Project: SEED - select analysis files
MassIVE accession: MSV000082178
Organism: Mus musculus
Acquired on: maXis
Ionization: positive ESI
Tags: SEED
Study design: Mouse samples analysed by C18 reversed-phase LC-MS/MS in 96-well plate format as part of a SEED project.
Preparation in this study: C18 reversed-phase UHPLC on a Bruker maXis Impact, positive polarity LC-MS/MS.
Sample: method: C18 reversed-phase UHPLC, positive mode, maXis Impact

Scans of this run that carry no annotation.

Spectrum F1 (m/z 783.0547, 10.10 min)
87.046   999, 117.094   170, 145.090   84, 175.138   128, 200.128   131, 203.133   218, 229.148   88, 261.175   74, 417.256   140, 762.529   82

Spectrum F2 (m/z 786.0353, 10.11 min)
87.046   199, 145.090   44, 200.126   40, 203.133   92, 226.956   35, 756.512   29, 762.533   29, 783.050   35, 783.551   43, 786.034   999

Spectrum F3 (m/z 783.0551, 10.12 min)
87.046   999, 117.093   98, 145.089   92, 175.138   121, 200.129   60, 203.134   238, 204.137   54, 261.175   93, 417.259   64, 475.297   56

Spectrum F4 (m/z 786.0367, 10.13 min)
87.047   272, 145.090   48, 157.128   20, 200.127   36, 203.133   104, 261.174   36, 417.252   20, 762.541   24, 783.551   26, 786.035   999

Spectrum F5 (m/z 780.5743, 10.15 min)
87.046   999, 88.049   80, 117.092   149, 145.091   109, 175.138   114, 200.127   128, 203.133   299, 229.151   92, 261.178   127, 417.257   86

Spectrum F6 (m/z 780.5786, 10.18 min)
87.046   999, 117.095   152, 145.088   98, 175.137   112, 200.128   135, 203.133   350, 226.957   83, 233.182   110, 261.177   127, 762.520   88

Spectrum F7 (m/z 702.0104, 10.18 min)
87.046   142, 99.082   214, 157.127   394, 158.967   214, 226.960   691, 233.182   118, 698.467   775, 698.967   999, 699.473   439, 699.977   177

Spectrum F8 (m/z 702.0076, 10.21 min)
157.126   999, 158.967   150, 215.172   205, 226.956   629, 681.500   162, 681.985   265, 698.469   719, 698.966   938, 699.476   425, 699.964   199

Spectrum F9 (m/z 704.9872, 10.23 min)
87.045   56, 99.084   50, 115.078   31, 157.126   167, 158.966   68, 206.147   36, 226.957   175, 681.478   59, 681.982   50, 704.987   999

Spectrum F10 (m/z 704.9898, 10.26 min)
117.094   54, 157.126   122, 158.970   101, 206.140   32, 215.171   42, 226.958   174, 487.343   29, 681.483   51, 681.991   64, 704.988   999

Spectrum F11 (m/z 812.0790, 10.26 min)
87.046   999, 117.094   194, 145.090   178, 200.128   231, 203.133   477, 204.134   115, 233.180   144, 261.177   190, 319.222   192, 812.085   168

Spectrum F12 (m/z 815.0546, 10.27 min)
87.046   237, 145.089   52, 200.127   51, 203.132   116, 229.151   32, 261.176   58, 417.258   37, 812.573   38, 813.073   25, 815.058   999

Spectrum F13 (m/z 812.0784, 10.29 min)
87.046   999, 117.093   126, 145.090   117, 175.137   131, 200.127   149, 203.134   403, 233.181   141, 261.177   112, 319.220   79, 417.257   69

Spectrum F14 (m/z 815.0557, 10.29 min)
87.046   228, 117.094   24, 145.091   25, 200.126   63, 203.134   82, 229.150   30, 261.176   44, 417.255   25, 812.579   44, 815.057   999

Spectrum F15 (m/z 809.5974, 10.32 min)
87.046   999, 117.093   106, 145.090   129, 175.138   86, 200.125   65, 203.134   298, 226.956   57, 229.148   59, 261.174   103, 417.256   57

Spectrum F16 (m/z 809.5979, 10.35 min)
87.046   999, 117.094   248, 145.091   189, 200.126   179, 203.135   426, 229.147   123, 233.182   129, 261.175   124, 475.303   120, 765.518   118

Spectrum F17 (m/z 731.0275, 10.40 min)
157.127   428, 175.137   175, 177.123   150, 226.957   189, 711.009   128, 727.488   860, 727.987   999, 728.496   479, 729.005   138, 729.503   177

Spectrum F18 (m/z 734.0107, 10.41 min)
99.082   49, 157.127   163, 158.971   41, 215.169   27, 226.957   104, 352.844   28, 353.234   36, 487.327   34, 698.471   30, 734.008   999

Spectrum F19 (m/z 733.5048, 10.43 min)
87.046   46, 99.082   25, 117.094   39, 157.126   188, 158.969   58, 206.147   37, 215.167   37, 226.955   97, 429.294   40, 733.507   999

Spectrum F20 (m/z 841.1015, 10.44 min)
87.046   999, 99.084   121, 117.095   174, 145.092   203, 175.139   137, 200.127   275, 203.132   425, 226.958   144, 261.173   245, 841.099   134

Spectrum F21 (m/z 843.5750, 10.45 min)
87.046   219, 145.090   38, 200.128   53, 203.133   95, 229.148   44, 261.175   40, 417.252   29, 841.093   47, 841.602   57, 843.577   999

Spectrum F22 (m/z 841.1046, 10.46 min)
87.046   999, 117.094   186, 145.090   177, 175.138   125, 200.126   211, 203.132   531, 226.960   139, 229.149   126, 261.177   131, 841.099   277

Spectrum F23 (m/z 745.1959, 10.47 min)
87.046   181, 157.123   159, 380.256   143, 438.296   166, 467.319   137, 467.826   135, 505.344   149, 525.360   132, 737.517   142, 745.199   999

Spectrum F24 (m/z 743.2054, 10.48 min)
87.047   999, 157.126   445, 175.138   454, 273.191   388, 380.257   449, 409.273   445, 496.340   487, 525.864   393, 679.474   470, 738.525   454

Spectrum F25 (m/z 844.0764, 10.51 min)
81.034   39, 87.046   345, 145.091   27, 200.126   52, 203.133   64, 261.176   38, 533.341   23, 841.098   44, 841.600   56, 844.077   999

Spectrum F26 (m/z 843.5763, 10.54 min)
87.046   242, 117.093   32, 145.091   36, 200.128   51, 203.134   111, 229.147   33, 261.176   53, 841.099   48, 841.604   65, 843.575   999

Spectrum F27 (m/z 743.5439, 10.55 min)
87.047   999, 117.092   585, 409.275   699, 438.301   582, 505.347   602, 525.363   779, 563.393   579, 679.476   667, 737.526   761, 738.531   591

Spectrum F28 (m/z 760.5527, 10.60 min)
87.048   215, 99.083   221, 157.126   999, 177.125   164, 216.928   213, 226.958   582, 429.290   164, 757.013   869, 757.510   356, 758.021   349

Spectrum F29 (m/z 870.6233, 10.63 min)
87.046   999, 99.083   147, 117.093   167, 145.091   183, 175.138   152, 203.133   599, 226.956   219, 261.178   190, 319.219   169, 870.627   324

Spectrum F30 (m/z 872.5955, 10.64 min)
87.046   264, 145.089   37, 200.128   67, 203.133   100, 226.958   49, 261.176   47, 593.290   48, 870.107   49, 870.626   61, 872.596   999

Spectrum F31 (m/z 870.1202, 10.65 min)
87.046   999, 145.091   211, 175.138   123, 200.125   243, 203.133   581, 226.958   158, 229.148   176, 261.173   163, 593.288   199, 870.112   252

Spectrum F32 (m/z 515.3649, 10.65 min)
90.979   74, 107.972   82, 158.968   163, 184.894   55, 226.953   63, 262.872   60, 515.365   999

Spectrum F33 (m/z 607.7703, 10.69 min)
87.046   735, 117.092   398, 200.959   531, 389.265   658, 409.279   408, 438.298   489, 467.316   387, 505.353   362, 604.423   679, 605.435   999

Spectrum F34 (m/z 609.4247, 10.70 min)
87.047   62, 117.095   100, 200.957   121, 233.181   71, 371.245   65, 380.255   52, 389.254   67, 447.301   96, 563.392   58, 609.426   999

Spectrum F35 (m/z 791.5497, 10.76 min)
87.046   44, 99.083   68, 157.127   211, 177.123   86, 206.148   41, 215.170   51, 216.928   74, 226.956   114, 768.544   39, 791.550   999

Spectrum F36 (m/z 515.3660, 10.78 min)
90.979   86, 106.955   61, 107.969   60, 158.968   144, 184.893   55, 226.957   78, 469.318   51, 515.368   999

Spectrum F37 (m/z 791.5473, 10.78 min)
87.046   57, 99.084   55, 115.076   45, 157.129   112, 216.927   62, 226.955   103, 371.247   33, 756.499   33, 789.078   41, 791.549   999

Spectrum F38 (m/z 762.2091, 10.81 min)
87.046   956, 117.095   169, 157.126   202, 175.137   151, 203.132   362, 216.929   362, 218.921   206, 226.957   999, 352.908   292, 420.892   161

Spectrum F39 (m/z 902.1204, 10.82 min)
87.046   159, 145.089   47, 175.139   38, 200.126   65, 203.132   91, 226.957   58, 229.146   45, 899.138   80, 899.638   66, 902.118   999

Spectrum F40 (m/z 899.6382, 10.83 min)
87.046   999, 99.082   97, 117.093   150, 200.127   190, 203.132   345, 226.958   193, 233.181   207, 261.176   122, 417.255   109, 899.640   241

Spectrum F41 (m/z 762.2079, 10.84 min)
87.046   746, 99.082   254, 158.965   287, 200.125   776, 203.134   565, 216.927   317, 226.955   999, 261.177   273, 352.908   424, 417.257   350

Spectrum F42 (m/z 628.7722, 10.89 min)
158.968   119, 218.927   183, 226.956   251, 371.248   61, 438.290   57, 505.339   59, 603.401   54, 625.414   59, 626.409   56, 628.772   999

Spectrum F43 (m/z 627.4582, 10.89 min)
90.978   558, 158.969   859, 175.138   394, 186.128   281, 216.925   684, 226.957   999, 447.306   297, 505.342   252, 621.424   277, 625.400   252

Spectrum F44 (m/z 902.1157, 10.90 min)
81.033   39, 87.046   113, 200.127   74, 203.133   110, 226.958   88, 359.212   37, 899.146   41, 899.638   60, 900.132   55, 902.118   999

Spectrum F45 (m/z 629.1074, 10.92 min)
90.978   56, 158.967   74, 218.922   55, 226.954   90, 389.259   62, 438.296   61, 447.303   54, 505.341   58, 621.428   83, 629.108   999

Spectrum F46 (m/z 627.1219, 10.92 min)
90.977   186, 117.094   236, 158.968   512, 216.926   605, 226.956   999, 380.254   281, 447.300   217, 496.345   181, 621.433   175, 625.314   185

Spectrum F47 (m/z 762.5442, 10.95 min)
87.046   783, 117.094   352, 157.125   280, 158.968   299, 203.135   362, 216.925   280, 226.954   999, 261.175   207, 352.907   253, 748.180   212

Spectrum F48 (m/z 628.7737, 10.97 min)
117.093   40, 158.967   42, 175.140   47, 226.954   82, 389.258   55, 447.296   64, 505.339   61, 621.436   74, 625.408   41, 628.773   999

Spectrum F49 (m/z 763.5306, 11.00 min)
87.045   303, 99.083   71, 158.969   135, 200.123   76, 203.133   99, 216.929   143, 218.922   73, 226.956   410, 233.179   85, 763.524   999

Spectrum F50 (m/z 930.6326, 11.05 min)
87.047   327, 200.125   91, 203.133   144, 226.957   83, 229.145   49, 233.181   53, 261.174   49, 928.159   117, 928.663   64, 930.636   999

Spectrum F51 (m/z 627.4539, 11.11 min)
80.950   106, 90.979   200, 158.967   520, 216.927   551, 218.923   163, 226.957   999, 389.259   89, 409.274   96, 625.321   134, 625.415   163

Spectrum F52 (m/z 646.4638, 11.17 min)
117.095   618, 158.967   801, 175.138   683, 226.958   999, 389.259   979, 409.272   683, 447.300   964, 505.343   791, 563.386   653, 621.422   905

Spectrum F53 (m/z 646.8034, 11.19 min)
117.093   999, 226.958   749, 380.252   781, 380.756   707, 389.260   749, 409.273   769, 447.303   913, 467.317   757, 563.386   810, 621.418   732

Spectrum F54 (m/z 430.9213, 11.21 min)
90.978   959, 158.967   999, 163.000   57, 226.955   425, 227.959   51, 428.315   205, 429.291   359

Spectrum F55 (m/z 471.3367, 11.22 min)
90.977   55, 469.384   50, 471.338   999

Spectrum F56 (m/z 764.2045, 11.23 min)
158.967   96, 216.926   113, 226.956   465, 389.260   100, 409.274   142, 438.301   122, 438.801   101, 467.322   101, 762.525   144, 764.201   999

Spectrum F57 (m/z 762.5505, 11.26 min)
117.093   245, 158.969   323, 175.137   208, 216.927   414, 226.956   999, 409.268   281, 438.298   244, 447.301   236, 467.317   197, 496.337   301

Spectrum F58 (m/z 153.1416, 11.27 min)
96.083   113, 98.088   38, 125.108   70, 153.142   999

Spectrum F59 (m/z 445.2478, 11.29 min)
90.979   114, 107.970   78, 158.967   112, 199.078   64, 243.946   83, 341.197   87, 399.246   166, 400.246   53, 443.343   157, 445.250   999

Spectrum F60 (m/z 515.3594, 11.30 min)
90.979   44, 107.969   94, 158.968   97, 175.038   52, 226.957   93, 469.317   77, 515.363   999

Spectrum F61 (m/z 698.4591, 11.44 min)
87.047   78, 90.978   130, 158.967   210, 218.923   64, 226.955   820, 294.945   92, 362.936   111, 533.348   71, 696.816   76, 698.462   999

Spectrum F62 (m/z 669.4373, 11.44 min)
87.045   63, 158.967   75, 226.955   159, 665.976   40, 666.222   43, 666.781   670, 667.117   739, 667.459   999, 667.797   919, 669.443   268

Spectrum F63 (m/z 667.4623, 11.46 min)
87.046   153, 117.094   44, 158.967   141, 226.954   162, 380.249   37, 438.296   52, 447.300   45, 505.344   43, 646.939   46, 667.459   999

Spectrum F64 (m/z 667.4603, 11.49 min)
87.046   130, 117.093   37, 158.968   75, 226.956   124, 380.255   35, 409.273   38, 438.296   42, 447.294   71, 621.414   45, 667.460   999

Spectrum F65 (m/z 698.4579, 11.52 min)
90.978   111, 117.094   53, 158.967   152, 203.132   51, 226.956   999, 294.940   67, 362.930   87, 695.475   71, 696.472   56, 698.463   772

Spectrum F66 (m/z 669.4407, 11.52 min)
87.044   48, 226.954   103, 389.255   33, 438.295   32, 467.311   39, 666.781   403, 667.116   484, 667.459   999, 667.797   949, 669.439   146

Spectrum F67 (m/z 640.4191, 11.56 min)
87.048   85, 133.087   52, 158.971   98, 177.113   75, 226.953   91, 230.991   58, 298.976   61, 617.401   59, 617.918   92, 640.418   999

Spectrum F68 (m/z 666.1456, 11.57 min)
87.045   507, 117.093   294, 158.967   499, 226.955   999, 389.262   247, 409.269   342, 447.302   296, 467.314   273, 563.387   251, 621.427   242

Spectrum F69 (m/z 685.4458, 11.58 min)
158.967   59, 216.925   71, 226.955   129, 667.121   41, 667.466   82, 667.796   50, 668.135   38, 682.810   55, 683.459   105, 685.447   999

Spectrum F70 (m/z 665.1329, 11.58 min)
87.046   336, 117.093   553, 158.967   454, 226.954   999, 380.251   277, 389.256   313, 438.299   384, 447.302   398, 467.318   434, 621.423   328

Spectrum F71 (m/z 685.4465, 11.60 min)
87.045   35, 158.965   54, 216.927   44, 226.954   60, 666.792   25, 667.462   74, 667.796   108, 668.129   31, 683.453   64, 685.448   999

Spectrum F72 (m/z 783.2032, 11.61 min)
87.046   225, 203.131   103, 226.954   222, 242.929   76, 261.176   62, 764.191   57, 764.869   66, 779.520   81, 780.521   73, 783.199   999

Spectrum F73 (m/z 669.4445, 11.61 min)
158.966   41, 226.955   97, 447.301   31, 666.780   119, 667.112   146, 667.463   828, 667.798   999, 669.442   154

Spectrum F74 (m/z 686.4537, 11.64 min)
87.045   80, 158.968   115, 216.926   98, 226.953   132, 667.463   186, 667.803   272, 668.126   79, 683.956   92, 684.462   81, 686.458   999

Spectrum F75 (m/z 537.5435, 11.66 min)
281.301   184, 282.283   999, 283.287   271, 299.310   307, 300.314   63, 537.541   50

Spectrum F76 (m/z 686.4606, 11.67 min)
87.045   156, 158.970   53, 203.132   72, 226.957   55, 667.463   44, 667.800   120, 668.128   48, 670.793   45, 683.455   55, 686.463   999

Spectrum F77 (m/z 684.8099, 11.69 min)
87.046   999, 145.088   312, 200.126   310, 203.129   565, 216.926   359, 226.957   394, 475.290   246, 670.795   350, 671.125   342, 682.457   249

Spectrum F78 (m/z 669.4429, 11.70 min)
158.966   102, 226.956   207, 646.934   33, 666.781   148, 667.115   176, 667.462   915, 667.798   999, 669.438   355

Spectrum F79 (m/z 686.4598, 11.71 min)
87.046   90, 145.091   35, 200.128   36, 203.130   52, 417.248   32, 667.793   41, 670.793   53, 671.125   36, 684.452   39, 686.463   999

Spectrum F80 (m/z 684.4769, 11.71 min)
87.045   999, 117.095   344, 200.124   266, 203.130   724, 226.957   338, 380.255   241, 438.300   253, 475.296   399, 670.787   285, 671.459   427

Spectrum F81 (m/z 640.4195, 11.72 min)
87.046   48, 158.967   126, 162.055   48, 226.954   174, 230.988   96, 283.264   68, 298.974   62, 638.450   55, 640.417   999

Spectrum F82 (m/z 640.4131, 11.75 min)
87.046   185, 90.977   65, 158.966   103, 226.954   119, 617.409   69, 640.415   999

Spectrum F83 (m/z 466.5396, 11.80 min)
90.979   33, 158.969   66, 466.540   999

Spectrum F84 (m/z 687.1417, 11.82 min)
87.046   90, 117.093   52, 438.293   52, 467.317   49, 496.336   41, 505.341   57, 621.427   42, 679.466   44, 685.468   45, 687.142   999

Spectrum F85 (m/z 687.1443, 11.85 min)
87.045   73, 226.954   45, 380.252   54, 409.271   51, 438.294   49, 467.316   45, 467.810   42, 505.345   55, 563.387   47, 687.144   999

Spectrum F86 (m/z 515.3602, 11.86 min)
90.979   104, 107.967   67, 158.965   175, 175.958   50, 176.065   59, 226.955   131, 469.319   90, 515.360   999

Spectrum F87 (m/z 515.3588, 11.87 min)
90.977   69, 158.968   156, 175.957   58, 226.955   78, 469.320   47, 513.339   35, 515.360   999

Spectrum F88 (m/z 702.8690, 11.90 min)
87.045   153, 90.977   61, 158.966   263, 226.954   999, 227.963   55, 294.943   58, 362.928   125, 690.138   44, 699.459   129, 699.960   82

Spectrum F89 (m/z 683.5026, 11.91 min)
226.955   999, 380.251   605, 389.259   836, 409.272   676, 438.295   531, 447.302   803, 467.323   534, 525.355   521, 563.382   625, 679.469   701

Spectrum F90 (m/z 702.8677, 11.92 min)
87.046   123, 90.977   98, 158.967   267, 226.954   999, 227.959   100, 294.945   57, 362.933   134, 430.917   60, 699.453   105, 699.969   57

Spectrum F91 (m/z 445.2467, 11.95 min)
90.978   80, 107.968   96, 158.968   70, 175.039   67, 341.192   74, 399.241   231, 400.243   75, 443.301   84, 443.339   185, 445.246   999

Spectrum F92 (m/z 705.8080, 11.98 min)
87.045   185, 90.978   75, 158.965   206, 203.131   51, 226.954   593, 362.929   85, 686.815   137, 687.145   81, 690.133   59, 705.807   999

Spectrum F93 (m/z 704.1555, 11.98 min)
87.045   164, 90.977   115, 158.966   325, 203.131   65, 226.954   999, 362.928   187, 430.918   63, 686.817   61, 690.140   76, 690.475   66

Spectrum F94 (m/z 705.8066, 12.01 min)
87.045   203, 158.966   152, 200.123   55, 203.128   73, 226.954   682, 362.927   64, 417.246   60, 686.807   67, 687.140   125, 705.808   999

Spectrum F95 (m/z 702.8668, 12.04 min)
87.045   267, 158.965   219, 203.126   87, 226.954   999, 261.178   55, 294.939   62, 362.932   161, 690.141   56, 690.483   94, 699.459   75

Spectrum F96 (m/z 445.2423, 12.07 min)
90.977   148, 107.967   93, 158.967   192, 341.194   56, 399.242   166, 400.248   66, 443.269   55, 443.300   97, 443.340   165, 445.242   999
